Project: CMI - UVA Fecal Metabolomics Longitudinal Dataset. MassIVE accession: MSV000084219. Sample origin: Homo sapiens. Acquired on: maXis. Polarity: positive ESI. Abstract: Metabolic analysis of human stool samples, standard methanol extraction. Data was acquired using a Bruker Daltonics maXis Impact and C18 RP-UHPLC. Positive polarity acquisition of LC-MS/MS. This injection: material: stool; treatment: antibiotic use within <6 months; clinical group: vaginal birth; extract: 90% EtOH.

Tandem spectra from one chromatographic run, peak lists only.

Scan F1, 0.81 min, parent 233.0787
m/e | Int.
84.9608 | 611
105.9341 | 149
125.9868 | 192
127.9786 | 158
131.0027 | 184
135.1166 | 154
142.0931 | 149
144.0009 | 500
144.9865 | 166
162.0038 | 273
163.0230 | 158
163.0361 | 175
180.9825 | 166
207.0156 | 329
208.9845 | 154
214.0370 | 154
216.0644 | 248
233.0760 | 999

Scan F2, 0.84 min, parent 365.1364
m/e | Int.
86.0971 | 168
98.9515 | 129
99.0417 | 135
103.0583 | 122
114.0849 | 122
123.0572 | 119
139.1111 | 125
145.0184 | 119
147.0317 | 165
162.0374 | 119
191.0219 | 119
200.1249 | 115
216.1320 | 171
217.0491 | 171
233.9567 | 139
253.1173 | 148
347.1421 | 129
365.1383 | 999

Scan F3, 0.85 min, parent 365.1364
m/e | Int.
100.9912 | 106
126.0584 | 117
127.1455 | 113
128.1115 | 159
138.9578 | 106
157.0073 | 95
174.9433 | 148
187.1185 | 117
191.0271 | 141
199.9282 | 131
236.9842 | 109
248.8841 | 99
261.0879 | 106
281.1157 | 127
285.0597 | 106
303.0686 | 92
318.0688 | 148
365.1393 | 999

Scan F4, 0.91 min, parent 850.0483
m/e | Int.
145.9606 | 41
167.9379 | 68
182.9742 | 76
210.9105 | 53
227.9250 | 53
233.0773 | 45
243.9408 | 53
245.9356 | 151
289.9443 | 44
321.9292 | 50
404.9333 | 39
439.9999 | 40
563.9504 | 43
675.9747 | 116
694.0092 | 72
808.0005 | 999
809.0043 | 121
850.0411 | 104

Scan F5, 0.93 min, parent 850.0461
m/e | Int.
134.9906 | 28
228.9107 | 77
245.9348 | 89
248.9155 | 54
299.9315 | 37
322.3461 | 29
337.0999 | 49
359.9613 | 43
361.0336 | 36
408.9643 | 30
411.9412 | 37
431.9497 | 49
543.9676 | 46
563.9770 | 30
616.2742 | 31
675.9866 | 107
808.0004 | 999
809.0073 | 134

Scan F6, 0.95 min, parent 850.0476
m/e | Int.
149.9460 | 85
164.9559 | 49
216.9545 | 54
225.9298 | 61
226.9249 | 66
227.9297 | 123
245.9382 | 122
246.9269 | 74
507.2603 | 50
543.9611 | 66
655.9586 | 77
675.9820 | 143
676.9982 | 78
695.9871 | 53
807.9995 | 999
809.0038 | 217
810.0059 | 54
850.0443 | 212

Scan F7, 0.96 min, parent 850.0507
m/e | Int.
155.0057 | 38
175.9837 | 49
225.9295 | 47
227.9261 | 55
236.9617 | 39
244.9234 | 52
245.9361 | 66
246.9324 | 64
248.9180 | 84
299.9267 | 62
391.9366 | 50
571.5558 | 40
676.0002 | 56
676.9861 | 55
693.9882 | 38
807.9993 | 999
809.0016 | 189
850.0439 | 103

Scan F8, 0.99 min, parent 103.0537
m/e | Int.
84.9593 | 145
103.0542 | 999

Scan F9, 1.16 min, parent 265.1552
m/e | Int.
87.0324 | 32
88.0353 | 19
100.0748 | 112
101.0782 | 26
103.0529 | 34
109.9379 | 18
120.0808 | 999
121.0837 | 76
128.1042 | 18
131.0586 | 36
166.0870 | 449
167.0871 | 59
174.1135 | 21
200.1289 | 117
204.0885 | 19
228.1212 | 23
246.1307 | 136
248.1480 | 22

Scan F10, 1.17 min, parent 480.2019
m/e | Int.
97.9911 | 54
103.0530 | 57
118.0734 | 106
120.0813 | 949
123.0435 | 52
131.0481 | 98
149.0612 | 120
156.0363 | 52
166.0852 | 999
167.0893 | 88
200.9136 | 73
204.0316 | 46
208.9465 | 53
269.0600 | 71
302.0630 | 53
331.0308 | 50
377.9891 | 52
453.9783 | 54

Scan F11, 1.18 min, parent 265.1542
m/e | Int.
87.0319 | 55
100.0751 | 68
103.0523 | 90
104.0583 | 30
120.0794 | 999
121.0817 | 83
131.0569 | 50
132.9758 | 35
144.0648 | 50
154.9612 | 40
166.0855 | 781
167.0901 | 65
182.1162 | 55
186.1089 | 35
200.1288 | 174
201.1292 | 46
236.9981 | 32
246.1284 | 129

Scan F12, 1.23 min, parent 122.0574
m/e | Int.
78.0329 | 39
84.9591 | 50
102.9894 | 35
106.0280 | 36
106.0458 | 27
122.0584 | 999

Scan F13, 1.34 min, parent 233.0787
m/e | Int.
84.9591 | 747
102.9684 | 109
125.9896 | 116
136.0947 | 109
143.0028 | 140
143.9990 | 508
145.0168 | 252
159.9702 | 123
162.9673 | 136
163.0307 | 153
165.0161 | 119
181.0366 | 140
185.9830 | 136
186.0976 | 123
187.1462 | 136
214.9137 | 130
216.1008 | 112
233.0762 | 999

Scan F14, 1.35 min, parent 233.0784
m/e | Int.
82.0543 | 171
84.9602 | 204
98.1010 | 171
100.9911 | 212
101.0535 | 200
105.0340 | 498
143.9970 | 171
149.9354 | 171
154.9515 | 171
160.9922 | 171
162.0123 | 253
163.0021 | 216
163.0263 | 228
168.0934 | 171
172.1037 | 236
181.0353 | 416
208.0409 | 200
233.0809 | 999

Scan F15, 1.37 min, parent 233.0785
m/e | Int.
84.9596 | 349
102.9700 | 139
112.9656 | 163
119.0004 | 186
125.9859 | 166
132.0488 | 151
137.0081 | 159
143.9923 | 210
145.0180 | 159
163.0305 | 333
173.0286 | 159
178.0892 | 186
183.0196 | 159
184.0027 | 155
193.0009 | 285
197.0948 | 159
214.1086 | 278
233.0802 | 999

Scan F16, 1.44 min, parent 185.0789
m/e | Int.
84.9596 | 999
90.9446 | 105
93.0673 | 99
116.9721 | 117
120.9844 | 99
125.9845 | 369
126.9670 | 135
127.9776 | 117
137.0168 | 117
143.0004 | 123
143.9572 | 102
159.0408 | 123
161.9738 | 207
162.0128 | 150
167.1041 | 114
170.0528 | 126
174.1340 | 132
185.0808 | 177

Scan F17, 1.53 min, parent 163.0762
m/e | Int.
77.0388 | 58
84.9595 | 999
86.9629 | 66
102.9736 | 37
105.0333 | 483
116.9472 | 43
117.9615 | 51
118.9816 | 56
127.0434 | 51
131.0716 | 60
134.9786 | 75
139.9989 | 63
141.9955 | 68
142.0694 | 43
143.9960 | 87
144.9904 | 68
145.0187 | 39
163.0771 | 561

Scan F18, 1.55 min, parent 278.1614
m/e | Int.
75.0425 | 136
130.9759 | 154
144.0753 | 283
158.9970 | 360
161.0376 | 198
178.0566 | 187
181.1300 | 132
187.0008 | 202
205.0782 | 140
207.0081 | 169
214.1592 | 147
229.0853 | 132
229.1586 | 132
232.1570 | 514
242.1378 | 264
260.1500 | 999
261.7546 | 165
262.1108 | 143

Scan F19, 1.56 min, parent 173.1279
m/e | Int.
84.9586 | 999
100.0438 | 93
100.9924 | 139
102.9667 | 119
105.0281 | 106
109.0991 | 182
112.0369 | 79
114.0909 | 837
125.9780 | 112
127.0348 | 93
131.1190 | 546
138.9887 | 146
153.9721 | 89
155.0012 | 109
155.1088 | 139
156.0127 | 116
162.0043 | 132
173.1276 | 433

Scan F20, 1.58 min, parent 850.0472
m/e | Int.
164.9594 | 63
221.9441 | 57
225.9307 | 74
245.9330 | 109
246.9209 | 88
248.9155 | 91
297.9330 | 77
299.9242 | 76
319.9340 | 63
341.9002 | 82
368.9824 | 69
488.6801 | 63
563.9617 | 62
675.9806 | 120
695.9839 | 86
808.0023 | 999
809.0091 | 164
850.0370 | 158

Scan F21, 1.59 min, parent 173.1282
m/e | Int.
84.9596 | 999
89.1084 | 158
100.9896 | 207
108.9111 | 119
109.1021 | 271
113.1094 | 58
113.9419 | 85
114.0223 | 113
114.0940 | 505
125.9839 | 79
128.0232 | 110
128.9855 | 122
131.1185 | 551
131.9317 | 94
143.9960 | 104
149.0111 | 70
154.9991 | 97
155.1107 | 149

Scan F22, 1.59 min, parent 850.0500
m/e | Int.
129.0547 | 36
190.8540 | 38
223.0636 | 41
227.9261 | 65
228.9138 | 40
246.9219 | 53
293.9305 | 51
293.9527 | 47
299.9321 | 40
310.1207 | 47
340.9222 | 38
369.0080 | 36
504.4553 | 38
563.9606 | 79
675.9822 | 83
808.0041 | 999
809.0062 | 200
850.0559 | 158

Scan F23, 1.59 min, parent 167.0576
m/e | Int.
83.0532 | 104
84.9592 | 996
95.0417 | 87
99.0430 | 76
102.9738 | 76
105.0200 | 41
107.0852 | 63
109.0334 | 115
110.0335 | 158
116.9557 | 63
120.0776 | 194
125.9853 | 289
128.9407 | 93
130.9626 | 104
140.9707 | 87
158.9588 | 63
162.0141 | 106
167.0570 | 999

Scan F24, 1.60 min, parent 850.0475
m/e | Int.
138.0262 | 41
175.9839 | 47
185.9506 | 64
227.9268 | 168
228.9094 | 59
236.9585 | 72
237.9427 | 42
241.9551 | 40
245.9404 | 77
255.9664 | 48
462.0211 | 43
471.9617 | 49
543.9562 | 46
563.9766 | 42
675.9789 | 69
808.0004 | 999
808.9995 | 134
850.0571 | 97

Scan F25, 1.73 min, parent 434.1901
m/e | Int.
76.0190 | 43
127.0880 | 80
132.1204 | 40
139.0797 | 39
149.0590 | 94
168.1150 | 51
197.0129 | 44
211.1501 | 42
227.1660 | 59
240.1714 | 53
257.2029 | 43
304.1326 | 49
324.0232 | 42
337.0902 | 100
350.2333 | 57
369.9261 | 57
418.1674 | 49
434.1923 | 999

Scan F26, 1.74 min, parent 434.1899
m/e | Int.
127.0898 | 162
131.0628 | 78
153.1012 | 86
155.1140 | 84
169.1024 | 138
170.1064 | 144
180.9457 | 88
195.1113 | 76
198.1694 | 78
201.0756 | 245
217.0928 | 88
242.0385 | 88
248.0867 | 76
263.1275 | 98
317.1587 | 96
358.0752 | 76
374.1704 | 112
434.1912 | 999

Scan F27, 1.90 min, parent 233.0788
m/e | Int.
84.9596 | 201
100.9679 | 122
105.0325 | 354
116.9792 | 100
125.9873 | 97
126.9892 | 122
133.0322 | 93
143.9972 | 214
144.9581 | 137
162.0058 | 141
162.9669 | 124
163.0357 | 95
193.0004 | 199
196.0943 | 290
211.0120 | 176
214.1099 | 166
215.0337 | 110
233.0812 | 999

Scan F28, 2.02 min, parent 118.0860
m/e | Int.
100.9329 | 74
118.0862 | 999

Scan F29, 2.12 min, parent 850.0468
m/e | Int.
196.9661 | 42
207.9210 | 46
225.9285 | 51
243.9426 | 54
245.9397 | 91
299.9342 | 47
319.9212 | 55
324.0234 | 62
337.9518 | 41
359.9456 | 82
543.9705 | 66
563.9662 | 101
644.5129 | 47
669.0981 | 43
675.9732 | 173
807.9981 | 999
809.0007 | 120
850.0386 | 150

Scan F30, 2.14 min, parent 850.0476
m/e | Int.
189.9369 | 46
212.9153 | 44
227.9244 | 108
228.9106 | 66
243.9435 | 54
245.9352 | 121
246.9266 | 59
289.9447 | 52
299.9311 | 58
335.0666 | 49
440.0014 | 42
543.9508 | 55
562.0363 | 48
563.9617 | 87
675.9800 | 61
693.9958 | 65
808.0037 | 999
809.0072 | 190

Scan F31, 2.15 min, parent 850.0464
m/e | Int.
153.9822 | 66
212.9170 | 103
245.9401 | 80
248.9178 | 61
299.9267 | 101
340.9209 | 73
411.9473 | 96
431.9514 | 164
563.9598 | 80
601.9966 | 53
635.9622 | 73
655.9677 | 73
675.9819 | 203
693.9939 | 120
696.0015 | 109
808.0020 | 999
809.0021 | 309
810.0097 | 72

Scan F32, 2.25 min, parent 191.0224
m/e | Int.
84.0471 | 104
84.9591 | 999
102.9684 | 207
103.9555 | 68
112.9646 | 83
118.9637 | 85
125.9662 | 64
125.9839 | 85
129.9429 | 52
133.0501 | 73
144.0026 | 110
145.0182 | 131
148.9529 | 64
174.9947 | 46
177.0066 | 44
181.0339 | 77
182.9985 | 85
186.0449 | 75

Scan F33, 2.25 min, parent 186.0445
m/e | Int.
83.0217 | 149
84.9608 | 999
102.9699 | 129
123.0841 | 122
125.0603 | 176
126.0526 | 102
127.0042 | 305
139.9868 | 115
141.9590 | 305
144.0022 | 149
146.9927 | 186
148.0779 | 105
159.9678 | 318
162.9702 | 102
163.0280 | 207
164.0293 | 220
168.9253 | 112
181.0397 | 288

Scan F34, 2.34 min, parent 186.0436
m/e | Int.
77.0521 | 142
84.9598 | 999
109.0277 | 187
119.9744 | 114
125.9911 | 135
127.0364 | 139
128.0408 | 114
140.1409 | 149
143.9948 | 139
145.0146 | 166
163.0263 | 125
163.9665 | 128
166.9805 | 142
168.0698 | 146
169.1053 | 125
179.9598 | 121
179.9896 | 170
181.0370 | 326

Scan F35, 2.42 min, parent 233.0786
m/e | Int.
84.9591 | 473
124.0978 | 130
125.9909 | 146
127.0073 | 289
132.9058 | 112
135.9444 | 114
143.9982 | 146
144.9640 | 143
147.1027 | 120
163.0300 | 520
177.0836 | 122
193.0011 | 169
197.1272 | 133
211.0121 | 107
214.1087 | 161
214.1427 | 109
223.0509 | 112
233.0802 | 999

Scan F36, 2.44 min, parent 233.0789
m/e | Int.
84.9605 | 120
86.0952 | 86
125.9832 | 78
137.0557 | 96
147.0543 | 78
161.9603 | 78
163.0276 | 110
165.0029 | 130
168.1050 | 86
181.0347 | 92
189.0365 | 86
190.9722 | 90
193.0064 | 104
196.0995 | 174
205.0370 | 76
209.0601 | 88
214.1056 | 76
233.0791 | 999

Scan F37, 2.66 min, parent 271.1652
m/e | Int.
84.0807 | 132
95.0577 | 237
121.0692 | 132
124.1151 | 128
125.0767 | 185
135.0945 | 146
139.0883 | 240
167.0813 | 135
167.1542 | 116
179.0865 | 180
179.1194 | 130
182.1267 | 116
207.1462 | 208
210.1490 | 116
226.1449 | 164
247.1573 | 119
255.2032 | 123
271.1645 | 999

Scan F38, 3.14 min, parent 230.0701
m/e | Int.
77.0379 | 127
95.0482 | 59
100.9908 | 51
105.0330 | 999
106.0360 | 188
117.0018 | 70
145.0153 | 49
149.0587 | 307
150.0631 | 266
160.9911 | 246
163.0282 | 85
179.0013 | 322
181.0400 | 49
197.0125 | 297
207.0554 | 95
215.0226 | 243
225.0662 | 65
230.0709 | 204

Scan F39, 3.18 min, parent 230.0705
m/e | Int.
77.0406 | 69
84.0800 | 51
105.0327 | 999
106.0363 | 214
116.9995 | 58
145.0188 | 51
149.0589 | 221
150.0640 | 339
155.0713 | 88
160.9942 | 107
163.0276 | 102
179.0028 | 66
197.0142 | 50
207.0556 | 162
211.0632 | 44
211.0832 | 81
215.0245 | 191
230.0704 | 146

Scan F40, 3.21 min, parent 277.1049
m/e | Int.
95.0846 | 66
105.0393 | 49
118.0643 | 66
119.0851 | 71
132.0804 | 92
137.0462 | 48
147.0898 | 67
149.0737 | 49
163.1363 | 50
201.8186 | 51
205.0981 | 70
206.0808 | 62
217.1336 | 52
229.0726 | 119
232.1745 | 63
247.0816 | 49
260.2044 | 53
277.1042 | 999

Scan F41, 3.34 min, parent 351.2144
m/e | Int.
121.0989 | 23
138.0941 | 25
160.9926 | 25
170.0891 | 25
193.1191 | 30
211.1311 | 54
237.1966 | 24
247.1879 | 28
288.2007 | 26
291.1432 | 34
307.1482 | 29
323.2377 | 24
331.1783 | 24
331.7179 | 25
336.2427 | 25
349.1950 | 110
349.2494 | 40
351.2162 | 999

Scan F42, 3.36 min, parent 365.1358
m/e | Int.
79.0551 | 109
95.0137 | 57
101.0589 | 60
119.0642 | 85
120.0806 | 92
150.0573 | 56
154.1185 | 57
174.0941 | 53
192.0837 | 54
219.1894 | 58
230.0445 | 59
241.0452 | 75
293.1371 | 77
301.1882 | 76
349.2502 | 257
363.1765 | 147
363.2266 | 107
365.1358 | 999

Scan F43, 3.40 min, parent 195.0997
m/e | Int.
105.0341 | 180
111.0789 | 168
115.9384 | 160
115.9597 | 143
116.9434 | 164
124.0403 | 135
131.0001 | 143
135.0452 | 495
137.0557 | 188
140.9775 | 164
151.1133 | 147
155.0405 | 164
170.9796 | 250
172.9632 | 135
175.0237 | 135
179.0936 | 143
184.0822 | 172
195.0975 | 999

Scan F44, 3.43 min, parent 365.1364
m/e | Int.
95.0845 | 62
121.0987 | 50
129.0584 | 50
165.0952 | 55
167.0695 | 56
196.1174 | 53
204.1813 | 51
244.1826 | 41
261.1702 | 52
270.7055 | 54
279.2038 | 85
291.1644 | 47
299.1534 | 50
347.2701 | 50
363.1902 | 83
363.2361 | 89
363.2905 | 55
365.1381 | 999

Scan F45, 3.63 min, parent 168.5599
m/e | Int.
77.0364 | 69
84.9557 | 37
84.9960 | 35
95.0470 | 39
104.9205 | 46
105.0334 | 999
106.0361 | 133
110.0367 | 37
112.9900 | 160
115.0084 | 78
116.9823 | 35
130.9806 | 41
139.0353 | 43
145.0216 | 50
148.0434 | 52
157.0492 | 118
165.9950 | 36
166.0580 | 132

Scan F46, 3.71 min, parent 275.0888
m/e | Int.
93.0693 | 113
99.0427 | 76
107.0855 | 127
114.0570 | 120
130.0871 | 84
137.0113 | 76
149.0622 | 73
171.1071 | 91
175.0280 | 76
192.1162 | 85
199.1165 | 71
199.1376 | 78
233.1920 | 71
244.1232 | 85
245.0975 | 84
250.1736 | 73
263.1582 | 98
275.0897 | 999

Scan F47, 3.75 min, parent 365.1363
m/e | Int.
81.0684 | 121
105.0350 | 84
136.0776 | 90
166.1220 | 82
197.0190 | 92
198.1097 | 94
248.1844 | 92
281.1406 | 88
285.1048 | 137
287.0996 | 82
311.1576 | 82
317.6870 | 90
323.1485 | 82
327.1332 | 90
344.1554 | 100
346.2749 | 199
348.2512 | 137
365.1405 | 999

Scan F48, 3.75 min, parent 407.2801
m/e | Int.
109.1016 | 638
123.0404 | 521
125.0961 | 999
135.0811 | 638
157.0987 | 462
179.0040 | 453
183.1160 | 529
191.1528 | 470
209.1241 | 437
237.1594 | 580
243.1441 | 966
275.1638 | 487
297.1913 | 453
307.2480 | 638
353.2528 | 772
354.2589 | 554
405.2313 | 453
405.3175 | 798

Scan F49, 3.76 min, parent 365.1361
m/e | Int.
105.0697 | 88
131.1172 | 80
135.1198 | 77
149.1322 | 80
179.0001 | 109
187.0637 | 74
197.0198 | 88
197.1215 | 77
211.1137 | 74
223.1391 | 99
242.1757 | 69
295.2084 | 70
307.1218 | 72
309.6777 | 85
323.0733 | 70
363.2105 | 126
363.2828 | 72
365.1404 | 999

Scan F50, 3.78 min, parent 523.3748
m/e | Int.
145.1014 | 87
160.9909 | 87
173.1333 | 41
178.9977 | 66
183.1158 | 41
189.1277 | 40
233.1669 | 39
326.1350 | 43
373.3176 | 46
401.3170 | 46
419.3293 | 80
437.3390 | 64
451.4746 | 50
490.3249 | 42
505.3614 | 134
508.3411 | 63
521.3547 | 138
523.3755 | 999

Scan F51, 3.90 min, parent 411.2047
m/e | Int.
105.0343 | 58
119.0869 | 57
130.9991 | 59
147.1128 | 65
149.0587 | 62
167.1491 | 62
207.1366 | 68
217.0968 | 999
235.1082 | 162
279.2335 | 69
345.1960 | 57
355.2301 | 60
355.2633 | 64
393.2765 | 61
393.3180 | 74
409.1639 | 391
409.2197 | 104
409.3158 | 132

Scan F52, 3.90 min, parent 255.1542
m/e | Int.
79.0549 | 50
82.9891 | 999
102.9283 | 49
105.0351 | 69
111.1180 | 45
120.9375 | 53
139.0516 | 184
151.1459 | 82
162.0425 | 53
163.0756 | 468
170.0598 | 61
177.1309 | 48
179.0044 | 57
189.0411 | 48
195.1122 | 95
195.1414 | 134
202.9155 | 48
216.0320 | 50

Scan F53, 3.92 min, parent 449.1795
m/e | Int.
79.0552 | 48
89.0590 | 93
105.0341 | 125
130.0844 | 38
149.0237 | 385
149.0597 | 999
150.0638 | 61
188.0624 | 47
193.0879 | 133
197.0122 | 75
229.0658 | 79
243.0590 | 47
245.1456 | 39
317.1411 | 37
348.2344 | 39
413.2967 | 70
447.2848 | 70
449.1784 | 624

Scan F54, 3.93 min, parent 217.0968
m/e | Int.
83.0482 | 136
95.0500 | 155
95.0822 | 141
100.0765 | 160
105.0352 | 999
109.1026 | 117
128.0706 | 117
128.9809 | 150
135.9903 | 174
165.0103 | 122
176.0972 | 164
177.0874 | 225
182.9843 | 113
185.0416 | 211
185.0984 | 108
202.0107 | 98
213.0256 | 174
217.1005 | 549

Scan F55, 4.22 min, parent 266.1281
m/e | Int.
89.0212 | 999
90.0254 | 202
121.1024 | 170
140.0000 | 148
143.0113 | 180
146.0906 | 217
149.0944 | 173
154.0021 | 372
163.0063 | 511
164.0059 | 167
187.0317 | 227
190.9911 | 410
191.0354 | 211
201.0447 | 520
208.9946 | 148
210.0768 | 158
219.0569 | 315
237.0616 | 186

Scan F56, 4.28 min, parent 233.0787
m/e | Int.
81.0343 | 45
105.0328 | 133
115.0781 | 63
117.0007 | 51
119.0185 | 61
120.0625 | 41
160.9921 | 60
163.0822 | 41
165.1324 | 47
171.0488 | 100
177.0855 | 42
177.1728 | 43
191.1076 | 46
197.0115 | 55
197.0431 | 65
211.9508 | 45
212.9490 | 43
233.0809 | 999

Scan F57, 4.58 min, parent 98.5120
m/e | Int.
77.9993 | 263
81.0341 | 95
85.0231 | 97
86.0009 | 92
87.0041 | 999
87.0471 | 31
96.0089 | 95
97.0082 | 319

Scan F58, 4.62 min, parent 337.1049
m/e | Int.
97.0994 | 25
100.0465 | 24
105.0678 | 23
116.0561 | 24
121.0735 | 30
131.0812 | 35
151.1136 | 37
163.1132 | 25
165.1250 | 22
176.0744 | 25
195.1114 | 23
213.0923 | 22
227.1370 | 22
235.1315 | 24
301.2211 | 22
321.2538 | 129
335.2204 | 896
337.1071 | 999

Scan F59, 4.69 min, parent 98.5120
m/e | Int.
77.9996 | 628
87.0035 | 999
90.9361 | 141
96.0089 | 371
97.0100 | 384

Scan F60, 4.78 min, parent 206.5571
m/e | Int.
77.0387 | 52
78.0348 | 48
95.0484 | 73
105.0328 | 999
106.0370 | 49
116.9996 | 96
132.9729 | 42
149.0961 | 43
150.1267 | 78
160.9909 | 167
161.9949 | 85
165.0958 | 43
165.9977 | 45
177.1233 | 48
179.0031 | 423
179.1059 | 88
194.9779 | 42
197.0123 | 346

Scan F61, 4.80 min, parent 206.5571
m/e | Int.
77.0396 | 61
105.0326 | 999
105.0686 | 61
106.0358 | 75
107.0824 | 66
116.9988 | 33
123.0552 | 55
135.0782 | 58
147.0765 | 45
149.0547 | 33
160.9979 | 71
164.1428 | 40
165.9955 | 56
167.0025 | 45
178.9991 | 91
195.0566 | 39
197.0108 | 175
204.0529 | 56

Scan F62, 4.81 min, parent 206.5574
m/e | Int.
77.0381 | 76
105.0329 | 999
106.0352 | 127
137.0612 | 30
146.9775 | 29
147.0817 | 26
155.1140 | 26
160.9901 | 115
168.9905 | 26
178.0544 | 25
179.0001 | 73
180.0050 | 66
194.9711 | 52
196.0896 | 37
196.1251 | 44
197.0122 | 248
200.9809 | 27
204.0409 | 36

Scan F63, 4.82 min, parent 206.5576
m/e | Int.
77.0383 | 121
81.0336 | 35
94.0653 | 40
105.0331 | 999
106.0358 | 97
116.9994 | 29
144.0831 | 23
152.0756 | 23
160.9906 | 97
161.9924 | 25
166.9926 | 25
179.0022 | 125
195.0562 | 31
196.0121 | 26
197.0116 | 122
198.0152 | 39
200.9871 | 30
204.0527 | 49

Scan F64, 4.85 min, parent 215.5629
m/e | Int.
77.0380 | 206
79.0556 | 57
81.0704 | 75
85.0924 | 69
89.0582 | 49
103.0750 | 105
105.0327 | 999
106.0320 | 86
123.0772 | 49
151.9331 | 47
160.9901 | 206
173.1477 | 82
179.0019 | 340
184.0934 | 57
195.0435 | 55
197.0121 | 257
202.0082 | 54
204.0542 | 153

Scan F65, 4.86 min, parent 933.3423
m/e | Int.
145.1062 | 51
149.0607 | 187
160.9896 | 275
179.0027 | 213
197.0125 | 243
285.0688 | 73
337.1047 | 112
345.0641 | 54
347.0120 | 72
371.0767 | 111
451.0397 | 241
452.0841 | 50
469.0458 | 407
471.0488 | 119
619.2265 | 999
620.2251 | 380
621.2309 | 121
637.2325 | 151

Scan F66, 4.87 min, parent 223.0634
m/e | Int.
105.0326 | 575
113.9623 | 303
118.9962 | 343
145.0978 | 323
147.1247 | 333
149.9870 | 262
155.0684 | 242
165.0633 | 444
169.0338 | 363
177.0918 | 484
178.9645 | 313
180.9693 | 262
192.0036 | 282
192.9964 | 293
207.0314 | 999
209.0124 | 575
213.0952 | 394
223.0621 | 888

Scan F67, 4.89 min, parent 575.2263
m/e | Int.
126.0246 | 29
149.0379 | 30
149.0627 | 53
151.1201 | 39
158.0318 | 35
160.9872 | 46
171.1092 | 30
197.0155 | 39
197.0475 | 31
261.1100 | 470
286.9185 | 32
294.2212 | 30
337.1063 | 999
338.1114 | 138
399.2384 | 33
457.1725 | 31
541.3359 | 47
556.3593 | 53

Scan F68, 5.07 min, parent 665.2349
m/e | Int.
102.0680 | 19
126.9707 | 31
163.0676 | 20
216.1858 | 21
221.1362 | 30
261.0824 | 20
267.1210 | 26
337.0450 | 31
337.1048 | 646
338.0782 | 31
338.1091 | 101
351.1199 | 999
352.1242 | 237
353.1328 | 37
366.1433 | 27
369.2043 | 20
371.0828 | 20
537.2341 | 19

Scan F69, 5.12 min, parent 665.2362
m/e | Int.
87.0430 | 41
89.0593 | 133
124.0798 | 43
133.0855 | 33
146.0950 | 32
155.1002 | 35
166.0916 | 36
177.1115 | 44
188.1027 | 28
232.1314 | 23
337.1053 | 721
338.1037 | 115
351.1213 | 999
352.0860 | 24
352.1250 | 200
353.1286 | 22
661.6401 | 30
662.4671 | 24

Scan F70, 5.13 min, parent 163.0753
m/e | Int.
105.0382 | 142
112.9904 | 37
119.0466 | 110
123.1171 | 110
132.9674 | 104
137.1230 | 96
163.0731 | 999

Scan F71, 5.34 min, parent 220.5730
m/e | Int.
77.0386 | 130
81.0330 | 97
95.0482 | 98
105.0329 | 999
106.0372 | 232
116.9999 | 70
132.9724 | 48
136.9781 | 52
159.1414 | 47
160.9898 | 72
167.0338 | 46
168.9798 | 52
179.0037 | 100
180.1734 | 56
182.9629 | 52
197.0030 | 72
198.0201 | 53
215.0229 | 156

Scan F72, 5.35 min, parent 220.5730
m/e | Int.
77.0383 | 49
95.0488 | 67
105.0332 | 999
106.0369 | 151
117.0016 | 116
117.9460 | 40
122.0563 | 34
130.9757 | 37
133.9888 | 36
137.9794 | 36
160.9903 | 92
167.0015 | 39
178.0868 | 43
197.0100 | 122
209.0627 | 60
215.0234 | 258
216.0252 | 37
218.0689 | 81

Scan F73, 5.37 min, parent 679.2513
m/e | Int.
124.9985 | 12
133.0849 | 11
149.0604 | 14
193.0844 | 13
197.0159 | 11
335.1907 | 12
337.1049 | 999
338.1084 | 198
339.1818 | 25
365.0904 | 28
365.1364 | 594
366.1415 | 140
367.1469 | 16
428.2079 | 11
677.3338 | 15

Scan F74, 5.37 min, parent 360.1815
m/e | Int.
77.0395 | 29
97.0985 | 17
105.0331 | 564
106.0375 | 29
120.0784 | 18
142.0953 | 18
143.0514 | 16
150.1363 | 24
163.0755 | 999
163.1486 | 16
164.0799 | 110
166.0808 | 16
263.0641 | 19
264.2833 | 22
278.0031 | 26
282.2762 | 16
332.1447 | 18
341.0786 | 18
